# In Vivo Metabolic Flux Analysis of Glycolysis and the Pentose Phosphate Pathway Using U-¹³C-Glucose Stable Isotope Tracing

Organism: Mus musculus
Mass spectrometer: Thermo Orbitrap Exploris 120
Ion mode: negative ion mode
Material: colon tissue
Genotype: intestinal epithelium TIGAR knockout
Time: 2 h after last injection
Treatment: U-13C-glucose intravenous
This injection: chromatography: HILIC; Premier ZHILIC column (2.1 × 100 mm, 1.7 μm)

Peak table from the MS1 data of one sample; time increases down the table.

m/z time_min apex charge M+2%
165.0404 6.04 2.7e5 - -
72.9931 6.04 2.4e5 1 -
242.0799 6.04 1.9e6 1 2
89.0244 6.04 1.2e6 - -
147.0299 6.04 4.6e5 - -
646.1682 6.04 2.9e5 1 -
791.2780 6.04 2.4e5 - -
536.0686 6.04 2.3e5 1 24
608.2120 6.04 4.7e5 1 5
280.0356 6.04 3.9e5 - -
284.9818 6.04 2.9e5 1 -
134.0176 6.05 2.0e6 1 10
71.0139 6.05 9.9e5 - -
481.0657 6.05 2.7e5 - -
141.0170 6.05 4.4e5 - -
165.0404 6.05 2.9e5 - -
359.0185 6.05 2.2e5 - -
96.9601 6.06 2.1e6 - -
191.9838 6.06 6.2e5 1 -
117.9287 6.06 4.6e5 1 -
236.9713 6.07 1.4e6 - -
190.9860 6.07 2.6e5 - -
158.9391 6.07 5.2e5 - -
87.0087 6.08 4.6e5 - -
168.9893 6.08 4.9e5 - -
356.9898 6.09 1.1e6 1 9
179.8826 6.09 3.8e5 - -
260.0258 6.09 3.4e5 - -
280.0262 6.09 2.3e5 - -
196.8854 6.09 2.1e6 - -
259.8394 6.09 7.7e5 - -
196.9233 6.09 7.1e5 - -
377.9935 6.09 7.1e5 - -
134.8947 6.09 5.6e5 - -
213.8988 6.09 3.9e5 - -
294.8311 6.09 3.8e5 1 -
97.9595 6.09 2.9e5 - -
197.8855 6.09 2.9e5 1 -
174.9374 6.10 1.6e6 - -
214.8593 6.10 2.7e5 - -
238.9688 6.10 2.6e5 - -
358.9477 6.11 3.9e5 - -
262.0325 6.11 3.7e5 1 15
265.0426 6.11 3.5e5 - -
134.0176 6.11 9.0e5 - -
195.9058 6.11 5.6e5 1 -
203.1037 6.12 2.3e5 1 -
329.0280 6.12 2.5e5 - -
745.9723 6.13 7.1e5 1 -
744.9743 6.13 3.8e5 - -
196.8948 6.13 1.9e6 - -
562.4074 6.13 6.0e5 - -
178.8843 6.13 3.5e5 - -
591.0850 6.13 7.6e5 1 -
146.0459 6.13 6.8e5 - -
168.9893 6.13 5.3e5 - -
594.0953 6.13 4.4e5 1 -
826.8907 6.13 2.7e5 2 -
593.0915 6.13 2.7e5 - -
481.9419 6.14 8.8e5 - -
179.0561 6.14 4.2e5 - -
816.9057 6.14 4.0e5 1 45
500.9502 6.14 2.5e5 - -
116.9287 6.14 2.0e6 - -
402.9949 6.14 1.7e6 1 -
187.9957 6.14 1.7e6 - -
482.9395 6.14 1.3e6 - -
158.9391 6.14 1.3e6 - -
621.9293 6.14 8.6e5 - -
689.0545 6.14 8.2e5 - -
622.9270 6.14 6.9e5 - -
546.4325 6.14 5.1e5 - -
382.0926 6.14 3.1e5 - -
244.9524 6.14 3.1e5 - -
88.0404 6.14 2.7e5 - -
1036.9550 6.14 2.6e5 - -
113.0155 6.14 2.6e5 - -
128.0353 6.14 2.4e5 - -
118.9986 6.14 2.3e5 - -
447.9913 6.14 2.1e5 - -
534.4475 6.15 1.6e6 2 -
264.4740 6.15 1.1e6 2 -
427.8514 6.15 1.1e6 - -
528.4582 6.15 7.9e5 1 -
1034.9525 6.15 6.9e5 - -
527.9702 6.15 5.8e5 - -
129.0193 6.15 5.7e5 - -
603.9563 6.15 5.4e5 1 -
605.9137 6.15 4.7e5 1 -
166.9751 6.15 4.5e5 - -
158.9256 6.15 4.1e5 - -
535.9478 6.15 3.1e5 2 -
339.1999 6.15 2.9e5 - -
818.4080 6.15 2.8e5 2 -
553.4218 6.15 2.7e5 2 -
991.6910 6.15 2.7e5 - -
120.0316 6.15 2.6e5 - -
545.9680 6.15 2.2e5 - -
178.0721 6.15 2.2e5 - -
431.0387 6.15 2.2e5 - -
